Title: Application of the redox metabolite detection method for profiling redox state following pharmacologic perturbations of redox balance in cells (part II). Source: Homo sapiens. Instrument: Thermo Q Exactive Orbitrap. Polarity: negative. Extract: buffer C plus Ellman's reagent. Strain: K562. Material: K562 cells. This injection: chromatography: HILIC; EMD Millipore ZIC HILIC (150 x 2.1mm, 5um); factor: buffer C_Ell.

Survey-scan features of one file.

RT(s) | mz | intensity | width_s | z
603 | 449.071 | 1.3e5 | 12 | -
603 | 251.052 | 1.2e5 | 14 | -
603 | 542.108 | 8.7e4 | 10 | -
604 | 115.077 | 4.1e5 | 226 | -
604 | 428.027 | 2.5e5 | 11 | 1
604 | 925.132 | 1.1e5 | 9 | -
604 | 548.092 | 1.1e5 | 8 | -
604 | 415.078 | 1.1e5 | 15 | -
604 | 274.057 | 9.3e4 | 16 | -
604 | 159.030 | 9.2e4 | 15 | -
604 | 341.110 | 9.2e4 | 16 | -
604 | 143.072 | 8.8e4 | 54 | -
604 | 569.128 | 8.8e4 | 7 | -
604 | 319.031 | 8.0e4 | 10 | -
604 | 116.072 | 7.8e4 | 9 | -
604 | 168.013 | 7.3e4 | 39 | -
604 | 347.060 | 6.1e4 | 6 | -
605 | 393.095 | 6.6e5 | 11 | -
605 | 429.059 | 1.5e5 | 12 | -
606 | 298.070 | 6.4e5 | 12 | 1
606 | 386.061 | 4.2e5 | 12 | 1
606 | 604.132 | 3.9e5 | 11 | 1
606 | 211.026 | 2.8e5 | 11 | -
606 | 637.061 | 2.2e5 | 8 | 1
606 | 815.171 | 2.2e5 | 9 | -
606 | 654.085 | 2.1e5 | 11 | 1
606 | 176.936 | 1.8e5 | 11 | -
606 | 501.032 | 1.6e5 | 8 | -
606 | 403.054 | 1.4e5 | 8 | -
606 | 166.015 | 1.3e5 | 15 | -
606 | 247.976 | 1.2e5 | 11 | -
606 | 243.099 | 1.1e5 | 14 | -
606 | 170.997 | 8.7e4 | 26 | -
606 | 158.926 | 7.8e4 | 11 | -
606 | 116.983 | 7.5e4 | 30 | -
606 | 626.116 | 7.1e4 | 11 | -
606 | 311.977 | 6.9e4 | 11 | -
606 | 552.144 | 6.0e4 | 6 | -
606 | 224.083 | 5.7e4 | 6 | -
606 | 107.036 | 5.6e4 | 22 | -
607 | 289.995 | 6.2e5 | 9 | -
607 | 313.045 | 5.4e5 | 12 | 1
607 | 443.048 | 3.5e5 | 12 | 1
607 | 524.081 | 7.7e4 | 8 | -
607 | 261.038 | 7.2e4 | 12 | -
607 | 524.165 | 5.7e4 | 11 | -
608 | 232.011 | 8.4e5 | 13 | 1
608 | 120.981 | 7.3e5 | 13 | -
608 | 843.143 | 5.0e5 | 9 | -
608 | 323.029 | 4.8e5 | 11 | 1
608 | 130.062 | 4.4e5 | 11 | -
608 | 259.023 | 3.5e5 | 11 | -
608 | 274.105 | 2.6e5 | 12 | 1
608 | 817.115 | 2.1e5 | 11 | -
608 | 210.019 | 1.5e5 | 9 | -
608 | 865.123 | 1.3e5 | 9 | -
608 | 377.034 | 1.2e5 | 11 | -
608 | 122.025 | 1.1e5 | 22 | -
608 | 102.970 | 1.1e5 | 13 | -
608 | 313.129 | 1.1e5 | 11 | -
608 | 265.986 | 8.2e4 | 10 | -
608 | 111.020 | 7.8e4 | 17 | -
608 | 166.044 | 6.8e4 | 43 | -
608 | 409.100 | 6.0e4 | 13 | -
608 | 253.032 | 5.9e4 | 10 | -
609 | 303.036 | 5.9e5 | 12 | 2
610 | 755.080 | 1.6e5 | 15 | -
610 | 164.057 | 1.4e5 | 22 | -
610 | 232.946 | 1.3e5 | 16 | -
610 | 484.075 | 1.1e5 | 10 | -
610 | 563.071 | 9.0e4 | 5 | -
610 | 294.050 | 7.6e4 | 11 | -
610 | 157.014 | 6.5e4 | 19 | -
610 | 459.906 | 6.0e4 | 35 | -
610 | 92.022 | 5.7e4 | 30 | -
610 | 251.997 | 5.7e4 | 13 | -
611 | 613.143 | 7.4e5 | 13 | 1
611 | 288.006 | 6.9e4 | 14 | -
612 | 91.022 | 8.4e5 | 138 | -
612 | 345.024 | 6.9e5 | 12 | 1
612 | 377.014 | 2.8e5 | 9 | 1
612 | 380.027 | 2.3e5 | 9 | 1
612 | 202.072 | 2.1e5 | 15 | -
612 | 839.099 | 1.9e5 | 15 | -
612 | 186.953 | 1.4e5 | 17 | -
612 | 606.035 | 1.3e5 | 13 | 1
612 | 205.160 | 9.5e4 | 58 | -
612 | 494.048 | 8.8e4 | 14 | -
612 | 181.014 | 8.0e4 | 39 | -
612 | 193.036 | 8.0e4 | 17 | -
612 | 118.041 | 7.3e4 | 35 | -
612 | 185.155 | 7.1e4 | 35 | -
612 | 322.045 | 7.0e4 | 16 | -
612 | 277.928 | 6.7e4 | 9 | -
612 | 203.068 | 6.4e4 | 28 | -
612 | 169.099 | 6.4e4 | 33 | -
612 | 248.957 | 6.0e4 | 6 | -
612 | 75.045 | 5.9e4 | 22 | -
614 | 379.029 | 4.5e5 | 10 | -
614 | 338.990 | 2.9e5 | 8 | -
615 | 260.024 | 3.6e5 | 13 | -
615 | 197.997 | 8.9e4 | 11 | -
615 | 789.145 | 8.9e4 | 13 | -
615 | 333.060 | 7.5e4 | 14 | -
615 | 465.066 | 7.1e4 | 12 | -
615 | 177.041 | 6.7e4 | 15 | -
615 | 185.082 | 6.7e4 | 35 | -
615 | 159.067 | 5.8e4 | 11 | -
615 | 246.968 | 5.6e4 | 9 | -
615 | 113.036 | 5.5e4 | 11 | -
617 | 145.062 | 9.2e5 | 9 | -
617 | 258.039 | 6.7e5 | 11 | 1
617 | 628.060 | 3.8e5 | 12 | 1
617 | 175.018 | 1.9e5 | 20 | -
617 | 386.067 | 1.9e5 | 16 | -
617 | 76.970 | 1.7e5 | 84 | -
617 | 81.046 | 1.5e5 | 75 | -
617 | 662.104 | 1.5e5 | 5 | -
617 | 127.051 | 1.4e5 | 13 | -
617 | 118.005 | 1.2e5 | 28 | -
617 | 351.058 | 1.2e5 | 4 | 1
617 | 540.054 | 9.6e4 | 5 | -
617 | 95.980 | 9.4e4 | 37 | -
617 | 425.039 | 8.4e4 | 10 | -
617 | 305.052 | 6.6e4 | 27 | -
617 | 374.042 | 6.4e4 | 5 | -
621 | 458.903 | 4.5e5 | 34 | -
621 | 253.050 | 4.0e5 | 9 | 1
621 | 295.886 | 2.9e5 | 13 | -
621 | 382.551 | 2.3e5 | 11 | 1
621 | 460.901 | 2.1e5 | 34 | 1
621 | 297.883 | 2.0e5 | 21 | -
621 | 489.994 | 1.9e5 | 24 | -
621 | 227.067 | 1.6e5 | 8 | -
621 | 866.130 | 1.2e5 | 17 | -
621 | 94.993 | 1.0e5 | 30 | -
621 | 263.097 | 9.6e4 | 21 | 1
622 | 229.083 | 7.1e4 | 13 | -
623 | 99.009 | 9.3e5 | 17 | -
623 | 419.069 | 3.7e5 | 20 | -
623 | 112.988 | 3.1e5 | 9 | -
623 | 100.986 | 2.2e5 | 71 | -
623 | 130.999 | 1.3e5 | 20 | -
623 | 380.048 | 9.6e4 | 8 | -
623 | 511.963 | 9.3e4 | 15 | 1
623 | 432.559 | 9.1e4 | 11 | 2
623 | 295.071 | 6.6e4 | 10 | -
624 | 347.041 | 5.4e5 | 12 | 1
624 | 421.040 | 5.2e5 | 14 | 1
624 | 425.004 | 1.4e5 | 17 | -
625 | 143.108 | 6.7e5 | 165 | -
625 | 85.030 | 6.1e5 | 22 | -
625 | 152.981 | 3.1e5 | 15 | -
625 | 231.028 | 1.9e5 | 10 | -
625 | 439.050 | 1.8e5 | 13 | 1
625 | 260.999 | 1.6e5 | 11 | -
625 | 120.013 | 1.1e5 | 13 | -
625 | 233.078 | 9.2e4 | 19 | -
625 | 213.002 | 9.0e4 | 15 | -
625 | 122.991 | 8.5e4 | 45 | -
625 | 374.087 | 6.5e4 | 11 | -
625 | 112.012 | 6.3e4 | 24 | -
625 | 337.042 | 5.9e4 | 17 | -
625 | 171.042 | 5.9e4 | 17 | -
627 | 281.028 | 8.5e4 | 11 | -
627 | 420.072 | 5.7e4 | 20 | -
628 | 423.040 | 1.8e5 | 10 | -
628 | 405.030 | 1.8e5 | 11 | -
628 | 166.996 | 1.6e5 | 11 | -
628 | 343.029 | 1.5e5 | 11 | 1
628 | 241.013 | 1.2e5 | 13 | -
628 | 105.038 | 1.2e5 | 11 | -
628 | 421.025 | 9.7e4 | 9 | -
628 | 74.994 | 9.3e4 | 30 | -
628 | 88.012 | 8.8e4 | 22 | -
628 | 361.039 | 7.0e4 | 12 | -
628 | 133.087 | 6.3e4 | 30 | -
628 | 381.006 | 5.8e4 | 8 | -
629 | 321.047 | 1.1e5 | 13 | -
630 | 140.012 | 2.3e5 | 15 | -
630 | 228.997 | 1.8e5 | 11 | -
630 | 260.089 | 7.1e4 | 20 | -
630 | 441.051 | 6.8e4 | 10 | 1
630 | 155.108 | 6.5e4 | 24 | -
630 | 131.024 | 6.4e4 | 22 | -
630 | 266.088 | 5.8e4 | 13 | -
631 | 399.043 | 6.4e4 | 8 | -
632 | 409.044 | 4.7e5 | 6 | 1
632 | 425.039 | 4.5e5 | 6 | -
632 | 112.988 | 3.3e5 | 13 | -
632 | 427.055 | 2.5e5 | 4 | -
632 | 437.035 | 2.4e5 | 10 | 1
632 | 310.979 | 1.5e5 | 4 | -
632 | 424.041 | 1.3e5 | 9 | -
632 | 248.978 | 1.2e5 | 4 | -
632 | 408.048 | 1.2e5 | 6 | -
632 | 406.033 | 1.2e5 | 8 | -
632 | 326.974 | 9.2e4 | 7 | -
632 | 230.968 | 9.0e4 | 6 | -
632 | 440.999 | 7.7e4 | 12 | -
632 | 426.058 | 6.5e4 | 6 | -
632 | 348.972 | 6.5e4 | 4 | -
632 | 417.053 | 6.0e4 | 8 | -
632 | 415.038 | 5.7e4 | 5 | -
633 | 407.028 | 4.3e5 | 7 | 1
633 | 423.023 | 2.2e5 | 5 | -
633 | 239.035 | 2.1e5 | 11 | -
633 | 303.049 | 1.6e5 | 10 | -
633 | 459.032 | 6.7e4 | 6 | -
633 | 408.957 | 6.2e4 | 4 | -
634 | 288.997 | 8.1e5 | 10 | -
634 | 307.008 | 4.5e5 | 9 | -
634 | 228.028 | 2.9e5 | 16 | -
634 | 434.865 | 2.8e5 | 15 | -
634 | 532.843 | 2.7e5 | 15 | -
634 | 453.994 | 2.2e5 | 9 | 1
634 | 133.014 | 2.1e5 | 7 | -
634 | 475.990 | 1.8e5 | 15 | -
634 | 336.888 | 1.7e5 | 8 | -
634 | 308.006 | 1.5e5 | 9 | -
634 | 278.948 | 1.1e5 | 7 | -
634 | 446.949 | 9.6e4 | 7 | -
634 | 424.967 | 8.9e4 | 7 | -
634 | 96.959 | 8.9e4 | 11 | -
634 | 520.965 | 6.9e4 | 4 | -
634 | 245.007 | 6.6e4 | 11 | -
634 | 544.926 | 6.3e4 | 4 | -
634 | 422.027 | 6.2e4 | 7 | -
636 | 118.952 | 2.1e5 | 22 | -
636 | 280.036 | 2.0e5 | 16 | -
636 | 261.028 | 1.7e5 | 10 | -
636 | 103.004 | 1.6e5 | 13 | -
636 | 624.804 | 1.5e5 | 12 | -
636 | 405.983 | 1.5e5 | 10 | -
636 | 402.996 | 1.3e5 | 7 | -
636 | 573.968 | 1.2e5 | 12 | -
636 | 502.952 | 1.1e5 | 12 | 1
636 | 326.005 | 9.9e4 | 13 | -
636 | 136.950 | 8.5e4 | 11 | -
636 | 322.045 | 8.4e4 | 8 | -
636 | 378.014 | 8.1e4 | 17 | -
636 | 154.981 | 8.0e4 | 11 | -
636 | 574.938 | 7.5e4 | 13 | -
636 | 448.912 | 7.0e4 | 8 | -
636 | 523.999 | 6.1e4 | 13 | -
637 | 316.910 | 7.6e4 | 15 | -
638 | 216.929 | 9.8e5 | 19 | -
638 | 390.901 | 8.6e5 | 11 | -
638 | 343.949 | 7.5e5 | 10 | 1
638 | 610.803 | 4.3e5 | 11 | 1
638 | 510.861 | 3.4e5 | 11 | -
638 | 412.871 | 3.3e5 | 13 | 1
638 | 488.878 | 3.1e5 | 11 | -
638 | 198.918 | 2.9e5 | 17 | -
638 | 96.973 | 2.7e5 | 15 | -
638 | 534.805 | 2.0e5 | 11 | -
638 | 526.824 | 2.0e5 | 13 | -
638 | 294.928 | 1.8e5 | 17 | -
638 | 476.959 | 1.6e5 | 7 | -
638 | 96.965 | 1.6e5 | 9 | -
638 | 586.856 | 1.3e5 | 9 | -
638 | 428.847 | 1.1e5 | 10 | -
638 | 608.838 | 1.1e5 | 10 | -
638 | 316.870 | 8.3e4 | 7 | -
638 | 137.987 | 8.2e4 | 11 | -
638 | 137.941 | 8.0e4 | 9 | -
638 | 290.000 | 7.7e4 | 13 | -
638 | 473.082 | 7.6e4 | 14 | -
638 | 371.067 | 7.2e4 | 15 | -
638 | 330.871 | 7.1e4 | 11 | -
638 | 632.785 | 7.0e4 | 13 | -
638 | 136.962 | 6.5e4 | 13 | -
638 | 597.914 | 6.4e4 | 7 | -
638 | 378.982 | 5.9e4 | 14 | -
638 | 744.765 | 5.5e4 | 9 | -
640 | 630.822 | 1.9e5 | 13 | -
641 | 98.974 | 4.1e5 | 17 | -
641 | 178.940 | 3.8e5 | 15 | -
641 | 174.947 | 3.6e5 | 13 | -
641 | 194.939 | 2.8e5 | 13 | -
641 | 194.938 | 2.8e5 | 19 | -
641 | 436.829 | 1.7e5 | 9 | -
641 | 308.058 | 1.6e5 | 15 | -
641 | 478.922 | 1.3e5 | 11 | -
641 | 380.946 | 9.4e4 | 5 | -
641 | 698.909 | 7.5e4 | 11 | -
641 | 519.205 | 6.7e4 | 9 | -
641 | 154.015 | 6.4e4 | 26 | -
641 | 265.148 | 5.8e4 | 11 | -
643 | 319.038 | 4.0e5 | 11 | -
643 | 481.986 | 1.8e5 | 18 | -
643 | 133.006 | 1.1e5 | 11 | -
643 | 382.551 | 1.1e5 | 10 | -
643 | 296.895 | 8.2e4 | 13 | -
643 | 393.013 | 8.0e4 | 6 | -
643 | 276.980 | 8.0e4 | 9 | -
643 | 646.786 | 6.6e4 | 13 | -
643 | 277.027 | 6.2e4 | 5 | -
645 | 133.009 | 6.1e5 | 15 | -
645 | 349.023 | 3.9e5 | 11 | 1
645 | 96.973 | 2.8e5 | 13 | -
645 | 194.956 | 2.8e5 | 9 | -
645 | 230.991 | 2.0e5 | 13 | -
645 | 285.997 | 1.6e5 | 13 | -
645 | 348.026 | 1.4e5 | 11 | -
645 | 246.073 | 1.4e5 | 18 | -
645 | 93.035 | 1.4e5 | 169 | -
645 | 398.887 | 1.3e5 | 13 | -
645 | 414.887 | 1.1e5 | 6 | -
645 | 252.973 | 1.0e5 | 10 | -
645 | 414.859 | 8.4e4 | 5 | -
645 | 302.052 | 6.9e4 | 6 | -
645 | 249.171 | 6.8e4 | 6 | -
645 | 330.880 | 6.3e4 | 13 | -
645 | 318.015 | 6.3e4 | 11 | -
645 | 269.027 | 6.2e4 | 9 | -
645 | 249.150 | 5.8e4 | 41 | -
645 | 220.147 | 5.7e4 | 13 | -
645 | 293.929 | 5.5e4 | 6 | -
646 | 274.026 | 4.2e5 | 9 | -
646 | 238.977 | 1.1e5 | 9 | -
647 | 238.012 | 5.0e5 | 11 | -
647 | 319.012 | 2.5e5 | 10 | 1
647 | 72.993 | 2.3e5 | 15 | -
647 | 409.146 | 1.9e5 | 13 | 1
647 | 152.927 | 1.9e5 | 32 | -
647 | 119.017 | 1.6e5 | 11 | -
647 | 333.028 | 1.6e5 | 12 | -
647 | 347.003 | 1.4e5 | 8 | -
647 | 338.990 | 1.4e5 | 12 | -
647 | 387.118 | 1.3e5 | 14 | -
647 | 821.896 | 1.3e5 | 15 | -
647 | 314.993 | 1.1e5 | 13 | -
647 | 345.024 | 9.7e4 | 13 | -
647 | 312.978 | 9.6e4 | 6 | -
647 | 385.063 | 9.3e4 | 15 | -
647 | 359.005 | 9.2e4 | 13 | -
647 | 403.556 | 8.9e4 | 9 | 2
647 | 317.033 | 8.9e4 | 13 | -
647 | 661.981 | 8.8e4 | 9 | -
647 | 308.992 | 8.7e4 | 9 | -
647 | 476.049 | 8.5e4 | 8 | -
647 | 179.120 | 8.2e4 | 9 | -
647 | 364.946 | 7.9e4 | 15 | -
647 | 412.958 | 7.5e4 | 11 | -
647 | 221.082 | 6.6e4 | 4 | -
648 | 335.990 | 1.7e5 | 10 | -
648 | 401.017 | 9.6e4 | 19 | -
648 | 254.698 | 6.4e4 | 13 | -
649 | 177.004 | 5.8e5 | 17 | -
649 | 125.024 | 5.2e5 | 15 | -
649 | 127.004 | 4.9e5 | 61 | -
649 | 299.015 | 4.5e5 | 12 | 1
649 | 334.880 | 3.7e5 | 24 | -
649 | 96.960 | 3.5e5 | 13 | -
649 | 359.120 | 3.4e5 | 7 | 1
649 | 290.982 | 3.3e5 | 6 | -
649 | 133.008 | 2.8e5 | 13 | -
649 | 141.020 | 2.7e5 | 15 | -
649 | 421.228 | 2.7e5 | 21 | 1
649 | 112.988 | 2.6e5 | 13 | -
649 | 377.014 | 2.4e5 | 14 | -
649 | 177.041 | 2.1e5 | 11 | -
649 | 342.523 | 1.8e5 | 8 | -
649 | 454.977 | 1.6e5 | 16 | -
649 | 361.453 | 1.4e5 | 6 | -
649 | 304.992 | 1.4e5 | 19 | -
649 | 351.038 | 1.3e5 | 9 | -
649 | 361.018 | 1.3e5 | 13 | -
649 | 323.062 | 1.2e5 | 13 | -
649 | 143.035 | 1.2e5 | 13 | -
649 | 379.029 | 1.1e5 | 9 | -
649 | 274.981 | 9.4e4 | 11 | -
649 | 320.453 | 9.1e4 | 7 | -
649 | 236.041 | 9.0e4 | 4 | -
649 | 239.077 | 8.7e4 | 6 | -
649 | 215.033 | 8.6e4 | 9 | -
649 | 549.939 | 8.4e4 | 18 | -
649 | 358.126 | 8.3e4 | 17 | -
649 | 398.956 | 8.1e4 | 6 | -
649 | 285.019 | 8.0e4 | 9 | -
649 | 275.029 | 7.5e4 | 9 | -
649 | 496.934 | 6.6e4 | 6 | -
649 | 261.150 | 6.3e4 | 6 | -
649 | 334.972 | 6.1e4 | 6 | -
650 | 320.068 | 7.4e4 | 9 | -
650 | 379.070 | 6.7e4 | 9 | -
650 | 471.046 | 6.7e4 | 6 | -
651 | 723.915 | 8.4e5 | 19 | 1
651 | 264.474 | 6.5e5 | 14 | -
651 | 708.026 | 5.5e5 | 13 | 1
651 | 273.002 | 5.4e5 | 11 | -
651 | 445.054 | 5.1e5 | 12 | -
651 | 179.048 | 4.5e5 | 13 | -
651 | 254.913 | 4.3e5 | 12 | -
651 | 392.904 | 3.5e5 | 14 | -
651 | 311.169 | 3.0e5 | 26 | 1
651 | 325.185 | 2.9e5 | 16 | 1
651 | 201.038 | 2.8e5 | 15 | -
651 | 353.508 | 2.8e5 | 8 | 2
